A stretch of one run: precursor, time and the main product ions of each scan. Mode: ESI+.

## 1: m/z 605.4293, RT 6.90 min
605.4316|100
104.1102|56
477.2198|56
144.0807|43
556.5370|39
600.8229|33
282.8750|33
503.2540|33
496.8248|32
406.9468|32
204.0101|30
521.2587|30
522.2952|30
481.1756|28
480.3160|28
506.2513|28
183.0589|26
301.1526|26

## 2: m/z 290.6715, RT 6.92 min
154.9439|100
273.2677|72
284.9743|66
184.0836|59
250.9189|57
172.9828|55
272.2685|54
201.9402|52
230.9336|52
256.0074|51
276.9185|50
118.9203|49
254.9354|49
220.9368|48
248.1054|48
160.9824|46
229.1196|45
235.1292|45

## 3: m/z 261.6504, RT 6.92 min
236.9513|100
200.9275|66
202.9455|43
140.9612|40
136.9333|37
241.9528|36
138.9622|34
208.9373|34
195.9095|30
134.9401|29
220.9351|29
172.9644|29
130.9998|28
238.9452|28
255.9597|27
152.9517|26
222.1839|25
132.9707|24

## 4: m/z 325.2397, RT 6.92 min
186.2222|100
234.9003|49
110.1033|39
309.9188|38
231.9327|34
225.9763|31
262.9333|31
187.2301|30
278.9357|30
136.9286|29
192.0885|29
216.9349|29
226.9107|29
254.8846|29
213.1119|29
276.9185|29
291.8930|29
211.9137|28

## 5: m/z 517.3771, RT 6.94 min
517.3757|100
475.3001|11
507.7435|10
393.8178|10
321.2067|9
99.9870|9
476.8373|9
473.0639|9
129.1024|9
232.0419|9
392.8429|9
351.1354|8
428.2354|8
350.8893|8
261.1438|8
348.8643|8
291.1658|8
186.0709|7

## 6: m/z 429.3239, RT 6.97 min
429.3236|100
311.2969|9
311.3709|8
136.9449|6
305.8609|6
276.8905|6
242.0395|6
306.8990|6
331.8911|6
136.9275|6
121.1032|5
165.0863|5
341.2414|5
362.8597|5
290.9451|5
127.0326|5
358.3661|5
333.9174|5

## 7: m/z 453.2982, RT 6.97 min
453.3015|100
439.8322|49
388.1472|45
359.2516|43
308.3721|42
433.8134|41
282.0756|40
284.1820|40
419.1902|40
450.8017|39
285.7307|39
351.1951|39
134.0930|38
278.1817|37
354.8712|37
359.9276|36
368.3661|36
396.8965|36

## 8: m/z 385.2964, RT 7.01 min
385.2964|100
184.0782|55
293.1490|50
154.9445|29
249.1154|28
324.3365|28
332.8926|27
369.3407|27
233.0722|25
318.8640|25
214.9200|23
261.9226|23
196.9124|22
292.9003|22
232.9583|20
294.8621|20
332.0144|20
235.0651|19

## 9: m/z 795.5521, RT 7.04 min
795.5514|100
184.0746|41
269.2263|27
158.9636|24
584.7700|24
652.6936|21
644.2352|20
733.5203|20
640.3264|19
339.2921|19
608.5552|18
293.1660|17
696.6846|17
735.5214|17
614.5546|17
607.5590|16
792.6213|16
793.5704|16

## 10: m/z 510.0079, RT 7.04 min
185.0786|100
321.3601|60
508.3790|58
426.8610|57
104.1081|56
105.1138|55
176.9949|54
140.1448|53
467.8106|50
350.9005|49
457.3325|48
395.9574|47
292.9037|44
386.8517|44
184.0768|42
428.0254|41
457.0729|41
423.3117|40

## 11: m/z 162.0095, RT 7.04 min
146.0839|100
149.1191|55
134.9401|54
101.9497|49
124.9707|47
158.9661|47
145.0704|46
116.9282|45
115.9703|44
134.1000|44
106.9623|42
126.9609|41
135.1043|41
120.0869|36
136.9473|36
140.0270|36

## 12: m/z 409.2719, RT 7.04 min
409.2684|100
339.2275|81
341.2287|68
370.8918|68
352.8749|68
310.8409|62
391.8653|56
345.8413|55
297.2270|54
354.1028|54
302.9061|51
346.0301|51
292.9037|49
336.8842|49
386.2870|49
234.9034|48
334.8665|47
361.2502|47

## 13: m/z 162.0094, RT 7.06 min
115.9697|100
135.1079|80
134.0983|73
133.9801|50
142.9863|50
116.9311|49
132.0886|46
131.0203|46
136.9426|41
106.9582|38
148.1196|38
94.0654|37
148.9952|36
140.9588|35
121.0900|28
146.0888|28
144.0783|20

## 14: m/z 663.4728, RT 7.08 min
663.4714|100
513.2261|5
477.3111|3
203.0476|3
270.0302|3
649.3878|3
242.9258|3
514.2307|3
139.0748|3
244.0717|3
349.0836|3
631.9437|2
329.2461|2
362.8672|2
642.2617|2
419.2840|2
451.2751|2
530.3391|2

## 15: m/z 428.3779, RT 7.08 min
311.2961|100
428.3811|42
347.2417|41
264.8716|37
360.9099|37
144.1020|36
235.9722|34
244.1339|33
310.8970|31
369.2882|31
393.8178|30
213.0887|29
339.2114|28
354.3050|28
372.0037|28
380.8691|28
111.0765|28
285.8653|28

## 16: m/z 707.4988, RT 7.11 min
707.4997|100
577.3151|54
612.7108|54
295.2449|50
687.3030|46
350.1851|45
597.7194|44
705.5005|44
574.2540|40
379.2164|40
500.8341|36
577.7646|35
621.4662|35
646.7077|35
349.1729|34
463.2504|34
599.7404|33
600.7448|33

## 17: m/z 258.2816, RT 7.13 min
216.9291|100
200.9272|79
234.9399|54
252.9543|44
236.9436|43
212.9208|39
178.9170|35
182.9459|34
231.9358|30
219.9439|30
249.8293|30
102.0935|29
162.9580|29
163.9350|29
198.9225|29
253.2287|28
231.8994|26
217.9327|24

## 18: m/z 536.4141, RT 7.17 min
104.1084|100
184.0735|62
536.4137|59
105.1071|14
533.4059|12
533.3693|10
413.7641|10
124.9993|9
148.0832|9
133.1061|8
298.9325|8
534.3953|8
317.3164|8
310.0869|8
240.0342|7
454.8334|7
493.2912|7
392.8784|7

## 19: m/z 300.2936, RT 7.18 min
230.9296|100
109.1053|77
183.1128|59
251.3100|59
196.9096|59
194.9040|55
282.2741|52
243.9163|50
164.9789|46
199.9400|44
118.9164|43
160.9319|43
182.9055|41
195.9111|41
248.9497|39
283.2769|39
287.1656|39
176.9499|38

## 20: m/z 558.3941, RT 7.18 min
499.3219|100
500.3232|75
104.1083|31
555.3405|21
558.3909|19
455.3026|17
455.1815|16
556.3774|16
308.8581|15
555.4483|15
232.9219|15
400.8434|15
476.2161|14
288.9254|14
480.2375|14
464.8281|13
470.8589|13
497.3114|13

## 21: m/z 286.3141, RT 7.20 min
234.9355|100
112.9929|99
162.9487|95
104.1067|90
216.9085|55
135.9244|53
198.9742|52
252.9311|50
260.9271|49
136.9328|49
198.9395|48
254.9164|44
237.9298|43
262.9382|41
117.9980|40
154.9420|40
248.9462|40
196.9598|40

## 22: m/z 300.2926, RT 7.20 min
194.9108|100
231.9327|65
248.9399|65
190.9565|64
243.8635|62
228.9238|59
118.9208|56
186.9161|56
172.9551|55
230.9343|55
108.9972|54
154.9390|54
274.1567|54
229.9849|52
171.1033|51
168.9235|49
206.8998|48
189.0171|44

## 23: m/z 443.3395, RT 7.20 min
443.3390|100
196.9850|4
351.3891|4
338.2481|3
288.1884|3
369.1686|3
390.0984|3
359.2520|3
299.0598|3
296.8744|3
340.8629|3
158.0791|3
181.0557|3
262.9156|3
370.8990|3
227.1116|2
235.1414|2
278.8493|2

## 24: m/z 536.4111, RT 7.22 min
104.1073|100
184.0732|49
536.4128|31
493.0525|15
294.2131|13
166.0697|11
270.9303|11
394.2761|11
436.4828|11
504.8327|10
404.8418|10
394.8691|9
145.9957|9
235.1292|9
354.8806|9
421.3526|9
452.9254|9
195.0624|9

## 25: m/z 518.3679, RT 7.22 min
346.3536|100
347.3498|63
210.2223|57
475.3001|54
428.8636|53
379.3636|52
364.3632|48
121.1054|46
516.8018|46
155.0089|46
403.8214|44
421.1647|43
109.1012|43
186.9161|43
404.8578|43
410.8344|42
429.8349|42
347.3864|40

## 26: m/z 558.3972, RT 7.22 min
499.3186|100
104.1104|34
308.9070|31
480.5210|30
500.3272|27
556.3023|27
118.9751|26
346.9043|25
555.3311|24
288.9170|23
392.8705|23
497.8323|23
501.3242|23
376.8742|23
555.4718|23
442.7964|22
494.7819|22
501.2796|22

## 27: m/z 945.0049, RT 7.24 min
944.9971|100
852.1008|61
602.4289|58
854.6473|58
322.2812|57
780.2126|57
786.2390|55
832.6584|54
778.6291|50
810.7352|46
773.6557|42
846.6835|41
736.0558|40
539.8096|38
534.9009|37
845.6414|30
428.2684|28
928.1750|26

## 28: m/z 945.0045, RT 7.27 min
945.0126|100
486.8588|69
819.1663|63
941.7635|52
702.8073|51
762.6681|51
836.2458|51
574.3303|45
777.6964|43
761.6956|41
941.6313|39
942.6554|39
643.9827|37
696.7214|36
736.0666|36
927.3505|35
649.7986|34
843.6806|34

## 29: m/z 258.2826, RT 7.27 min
236.9491|100
140.9234|54
194.9151|52
252.9533|48
194.9540|45
200.9292|43
124.9751|41
182.9459|39
198.9200|38
216.9326|38
218.9488|38
200.9509|37
199.9187|34
165.0377|33
254.9614|33
250.9347|32
219.9410|31
234.9432|31

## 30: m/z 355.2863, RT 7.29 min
355.2853|100
300.9131|63
212.8766|55
159.9286|48
121.1010|47
340.3597|44
333.1069|43
266.9486|42
113.0823|41
156.0762|40
149.1313|39
218.9210|38
254.8814|38
276.8898|37
288.9220|37
249.9395|36
196.9012|35
292.9071|35

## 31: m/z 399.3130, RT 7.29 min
399.3125|100
321.8990|17
188.9244|17
336.0336|16
145.0139|13
163.0241|13
308.8616|12
330.3846|12
184.0674|12
394.8968|12
217.0258|12
136.0428|11
354.7734|11
309.9188|11
112.9914|11
136.9333|11
181.0209|11
314.2008|10

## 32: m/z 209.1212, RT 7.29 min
186.9659|100
125.9898|98
168.9562|68
166.9505|55
111.9571|50
183.9459|50
152.9690|50
184.9541|50
154.9420|49
176.0826|46
112.9914|45
129.0708|43
197.9246|43
140.9541|41
170.9653|41
162.0118|38
121.0747|36
167.9188|36

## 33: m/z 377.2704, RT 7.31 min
258.8794|100
276.8898|83
294.8985|70
312.9262|41
313.2033|41
353.2344|36
306.8537|34
280.8836|32
136.9263|31
208.1469|31
324.8767|31
288.9017|28
318.8853|28
290.8967|28
330.9317|28
334.3685|28
321.1247|27
268.9521|26

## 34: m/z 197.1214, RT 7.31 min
156.9660|100
174.9746|84
116.9346|56
158.9778|52
138.9535|50
175.9765|39
152.9591|33
148.9345|28
100.9925|27
140.9604|27
106.9952|25
181.9888|25
139.9540|24
157.9648|24
110.0073|23
176.9814|22
163.9401|21
122.9477|21

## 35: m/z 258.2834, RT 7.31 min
200.9230|100
236.9524|100
234.9417|63
198.9261|45
230.9352|42
164.9278|41
200.9488|39
194.9178|32
173.9264|32
142.0193|31
121.0462|30
196.9152|30
140.9163|27
176.9420|27
180.9325|27
254.9622|27
125.0998|25
97.0634|25

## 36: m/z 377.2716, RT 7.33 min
312.9188|100
274.9039|45
280.1170|41
258.8824|39
320.8644|37
230.9124|36
276.8900|35
295.9190|33
296.9050|32
243.8666|31
292.8969|31
295.1992|30
310.9146|29
311.9190|28
324.9054|28
291.1828|28
311.1954|27
256.8807|26

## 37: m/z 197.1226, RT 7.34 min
174.9759|100
138.9560|46
158.9685|44
156.9632|41
149.0147|28
152.1062|27
192.9842|26
154.9692|25
124.0139|25
140.9623|25
176.9756|24
157.9677|21
180.9513|21
95.0485|19
97.9911|19
134.9378|19
139.9540|18
175.9823|18

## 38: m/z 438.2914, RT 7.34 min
418.8684|100
390.3696|90
391.0187|86
139.0091|80
208.9085|76
377.1999|74
392.8689|74
304.9184|73
344.8871|70
385.7904|70
300.9074|68
332.8636|68
365.2786|67
395.4704|65
377.0878|64
346.1745|63
368.8828|62
372.8371|61

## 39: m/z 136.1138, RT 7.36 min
120.0825|100
136.1157|95
122.0892|72
134.1008|55
133.9847|54
88.9522|49
93.0720|35
121.0914|33
106.0647|31
120.9412|31

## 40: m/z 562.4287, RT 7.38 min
104.1070|100
562.4280|53
184.0783|33
386.9640|16
427.8031|16
181.0289|14
211.0946|14
460.8932|14
193.1962|14
183.0320|14
467.7676|14
185.0813|13
457.3027|13
459.2327|13
292.9003|13
424.4836|12
407.8868|12
429.1914|12

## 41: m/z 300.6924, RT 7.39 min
107.0844|100
184.0781|92
91.0536|70
189.1650|60
280.6935|60
294.9612|59
212.9173|57
212.9522|54
230.9329|54
236.9392|52
234.9137|51
299.1527|51
221.1557|48
222.9410|48
119.0880|47
189.1266|47
253.0736|47
282.2428|45

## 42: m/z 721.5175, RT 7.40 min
721.5162|100
184.0752|29
569.7762|10
185.0792|9
525.3261|8
620.6926|7
390.8574|6
437.1899|6
411.3468|6
459.2796|6
526.3465|6
681.3783|6
233.0373|5
366.8779|5
584.7314|5
631.7986|5
627.1401|5
524.7451|5

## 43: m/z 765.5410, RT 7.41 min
765.5365|100
135.0094|31
184.0701|31
516.2364|29
698.7401|29
536.8359|27
762.6077|27
471.2649|27
709.5074|27
90.9758|26
537.1033|26
686.7136|26
627.5737|25
610.8304|24
743.5367|24
424.8814|23
391.3690|23
433.3161|22

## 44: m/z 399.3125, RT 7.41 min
399.3097|100
337.8932|31
266.1525|29
194.0963|29
301.8679|27
389.2262|27
240.8736|26
287.8810|26
133.9801|25
189.0417|24
262.8898|24
310.1816|24
312.8826|23
328.8670|23
184.0755|23
193.9327|22
241.0002|20
318.8498|19

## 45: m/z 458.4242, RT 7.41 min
174.1517|100
325.3158|31
332.9035|28
141.1219|25
156.1419|25
383.8657|24
256.9094|22
388.8572|22
141.0415|21
196.0420|21
256.1284|21
351.1466|20
175.1490|20
295.0979|19
326.3203|17
334.7871|16
312.9110|16
336.8623|15

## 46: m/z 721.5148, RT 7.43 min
721.5157|100
184.0745|23
535.2830|13
630.3688|11
478.0201|9
601.7501|9
551.5200|9
396.8886|9
645.7566|9
185.0813|9
540.7996|9
661.7753|9
134.0907|8
526.7712|8
701.0620|8
561.7795|8
621.0297|8
441.2357|7

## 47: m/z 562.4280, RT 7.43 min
104.1073|100
285.1255|29
504.0952|26
543.8306|26
371.1750|26
173.0796|26
86.0943|25
448.8853|24
377.4357|24
418.2576|24
460.8035|24
184.0756|22
506.3005|22
305.2521|22
454.8419|22
476.3029|20
263.9687|19
240.1020|19

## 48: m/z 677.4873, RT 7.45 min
677.4895|100
184.0755|13
107.9650|10
135.0048|8
592.7765|7
278.8826|6
612.7404|6
527.1778|6
121.0265|5
562.7564|5
388.8455|5
508.8113|5
225.9225|5
226.9527|5
673.3034|5
632.4792|5
127.0416|4
179.0155|4

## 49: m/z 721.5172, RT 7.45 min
184.0762|100
721.5211|67
585.5354|36
516.8380|30
249.1127|28
492.0808|27
646.4294|27
419.2391|26
599.7258|26
595.7700|25
135.0557|25
659.1259|25
611.7604|23
659.8414|23
617.7756|23
633.3904|22
594.6968|21
656.7726|21

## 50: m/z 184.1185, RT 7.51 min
122.9499|100
138.9575|68
174.9668|51
118.9251|49
101.9520|48
124.9707|46
153.0650|44
143.0744|44
98.9608|41
180.9031|38
178.9756|37
137.9038|34
128.9510|32
176.9843|23
97.9556|12

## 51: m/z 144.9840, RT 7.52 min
106.0084|100
88.9560|62
142.9958|58
121.9654|57
124.0182|46
131.9743|39
133.9593|34
129.0753|32
104.9587|26

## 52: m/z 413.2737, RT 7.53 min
295.1981|100
313.2077|83
370.8923|68
331.2226|67
301.1490|63
393.2595|50
352.8829|48
353.2711|45
332.2248|43
357.2343|40
368.8842|38
188.0880|36
371.1714|35
107.0879|34
273.1394|34
341.1679|34
338.2225|34
318.8604|33

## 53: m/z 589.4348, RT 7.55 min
589.4367|100
542.2955|23
500.2137|23
210.1184|22
203.1014|21
374.8458|19
450.8271|19
304.2620|18
296.1518|16
326.9570|16
369.7310|16
542.4020|16
463.8374|15
349.7123|15
368.2629|14
403.2936|14
587.4344|14
315.2388|14

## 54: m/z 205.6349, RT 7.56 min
131.0012|100
98.9778|47
153.0797|43
124.0890|36
142.0786|32
172.9461|32
134.9493|32
135.0950|28
172.0287|26
143.9971|25
167.0431|25
180.9941|24
149.0147|20
179.1194|20
113.0464|14
182.9836|14
184.9785|12
170.9679|10

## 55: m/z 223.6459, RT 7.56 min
149.0153|100
131.0032|93
176.9830|86
140.9581|52
98.9733|38
97.9911|36
112.9953|33
182.9566|33
101.9487|33
111.1206|32
126.0901|32
135.9453|32
116.9303|29
135.0326|29
152.9511|29
170.9731|29
156.9750|28
137.9693|28

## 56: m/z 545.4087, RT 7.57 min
545.4066|100
123.0426|6
113.0739|6
488.4058|6
442.4865|6
186.1442|6
380.0578|5
378.8289|5
394.8414|5
120.0346|5
537.5278|5
430.1155|5
483.2253|5
331.2352|5
493.3973|5
497.3129|5
123.1177|5
464.3605|5

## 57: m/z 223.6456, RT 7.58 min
131.0004|100
97.9911|72
140.9626|69
170.9601|49
216.9789|49
155.9182|47
158.9742|46
208.9517|44
210.1184|44
98.9865|43
134.9470|42
101.9509|41
174.9963|39
209.0927|39
95.0854|38
136.9286|38
204.0982|38
167.1795|37

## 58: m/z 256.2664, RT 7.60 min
234.9427|100
116.9325|42
186.9025|33
246.9406|31
93.0240|29
112.9258|28
149.1386|28
199.9851|28
212.9260|27
152.9763|27
135.1158|26
102.0935|25
121.1010|25
125.0998|25
216.9307|24
161.0506|24
111.0828|23
88.0759|22

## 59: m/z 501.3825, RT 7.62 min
501.3782|100
342.2337|19
340.2202|18
432.7570|18
434.1989|17
498.3608|16
283.8868|16
386.4748|16
159.1142|15
295.1967|15
403.7294|15
261.0441|15
313.2103|15
330.2906|15
424.8486|15
439.2438|14
454.2648|14
230.9548|14

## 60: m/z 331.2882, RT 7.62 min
295.1972|100
109.1039|62
123.1177|44
95.0874|42
231.0909|40
239.2455|38
314.2054|30
290.9077|26
264.9299|25
153.1290|24
181.0530|24
233.0525|24
240.2686|24
112.9926|23
135.0025|23
206.9485|23
142.9649|23
131.0031|22

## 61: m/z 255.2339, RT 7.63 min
131.0036|100
134.9409|78
234.9557|63
158.9837|53
172.9630|53
234.9513|53
222.9445|52
97.0653|50
223.9376|48
117.9548|47
101.9447|46
116.9303|46
116.9777|46
158.9335|46
163.9886|46
164.9897|46
165.9850|45
190.9483|45

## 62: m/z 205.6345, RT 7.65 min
131.0033|100
112.9917|61
149.0153|47
98.9765|36
100.9905|19
113.9950|17
132.0058|11
91.0517|11
118.0369|10
167.0262|10
109.0995|10
132.9980|10
101.9930|9
137.0171|9
172.1488|8
95.0884|8
190.1132|8
125.9873|7

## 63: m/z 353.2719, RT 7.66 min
313.2093|100
131.0040|67
295.1951|61
112.0294|53
223.0549|46
311.1954|44
296.1994|44
317.1965|44
335.2114|42
331.2206|34
171.9556|28
125.0285|27
155.0436|27
152.9566|26
114.0261|26
225.0499|26
243.0064|25
151.0110|24

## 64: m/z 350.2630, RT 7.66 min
313.2086|100
231.1459|93
331.2207|84
112.0292|80
223.0543|75
295.2006|45
149.0148|36
131.0040|28
332.2214|26
313.2730|23
296.1962|22
314.2115|20
239.2384|19
314.2809|18
240.1476|16
175.0305|14
221.2257|14
189.1687|12

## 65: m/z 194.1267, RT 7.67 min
98.9759|100
95.0951|59
161.9611|59
131.0012|55
112.9914|52
155.0956|51
128.0013|45
192.1768|38
134.9540|36
144.0258|34
136.9403|23
113.1077|13
116.9841|13

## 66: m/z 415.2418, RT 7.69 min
331.2215|100
295.1967|60
313.2068|35
413.3259|26
296.2055|23
302.8888|21
349.2317|20
314.2194|20
331.2501|20
367.2002|18
315.2240|18
332.2289|16
227.0097|14
413.2812|14
343.1964|14
232.1268|13
252.9153|13
274.8987|13

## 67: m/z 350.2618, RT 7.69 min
149.0138|100
332.2198|84
313.1997|80
297.9251|72
310.3148|61
109.1053|58
295.0432|58
350.2633|58
249.9269|57
231.1454|56
112.0351|55
131.0082|55
315.2106|52
232.9310|50
290.8942|50
340.8914|50
105.0709|49
184.0809|49

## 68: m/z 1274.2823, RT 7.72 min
353.2702|100
354.2739|56
944.0068|39
1091.4406|27
1108.7877|26
962.3531|24
1167.7627|24
355.2966|21
354.7772|21
354.3312|19
254.1004|18
351.2921|17
946.0314|16
1155.5126|16
783.5126|16
1100.6912|14
1169.9332|13
941.8857|10

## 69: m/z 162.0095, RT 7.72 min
146.0871|100
135.1060|66
116.9346|64
115.9682|46
134.0980|41
97.9714|40
145.0780|40
131.0545|38
112.9914|33
149.1210|33
101.9548|28
122.9521|26
97.9970|23
133.0763|17
134.9424|16

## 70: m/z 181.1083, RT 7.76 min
132.9961|100
139.0056|73
119.0120|72
175.0436|72
176.0272|72
165.0236|71
105.0158|67
96.9948|62
114.9716|61
119.0489|61
105.0689|60
171.0348|57
103.0307|55
115.0058|55
165.0633|55
101.9487|54
136.9915|53
140.9590|53

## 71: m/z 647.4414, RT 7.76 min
343.1987|100
361.2105|33
344.2007|27
362.2133|6
345.1963|5
321.1389|5

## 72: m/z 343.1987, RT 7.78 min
343.1969|100
211.0657|85
105.0016|62
97.9753|57
242.0890|56
153.0293|56
129.9926|54
110.9717|50
197.0995|50
132.9959|48
300.9247|48
145.1049|47
135.0950|46
144.9348|46
165.0224|46
201.0391|44
193.0516|44
251.1018|44

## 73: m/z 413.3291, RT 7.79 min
413.3298|100
331.2164|19
334.8672|18
338.2042|18
389.9137|16
163.0204|15
333.8737|15
228.9810|15
172.9540|15
335.8987|15
374.1679|14
256.8807|14
313.2076|14
323.2362|13
372.1688|13
187.9870|13
361.2162|13
215.0104|13

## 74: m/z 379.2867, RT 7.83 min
337.2071|100
319.1980|79
338.2097|62
281.1953|41
320.2007|40
355.2284|34
128.9894|33
330.9238|29
168.0400|28
172.0470|27
257.0817|26
272.8830|25
211.0657|25
255.0912|24
336.1942|24
370.8300|24
219.0859|24
294.9133|24

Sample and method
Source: Homo sapiens
Instrument: maXis
This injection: material: sputum; clinical group: cystic fibrosis; method: Bruker maXis qTOF, positive mode, LC-MS/MS; extract: ethyl acetate then methanol
Project: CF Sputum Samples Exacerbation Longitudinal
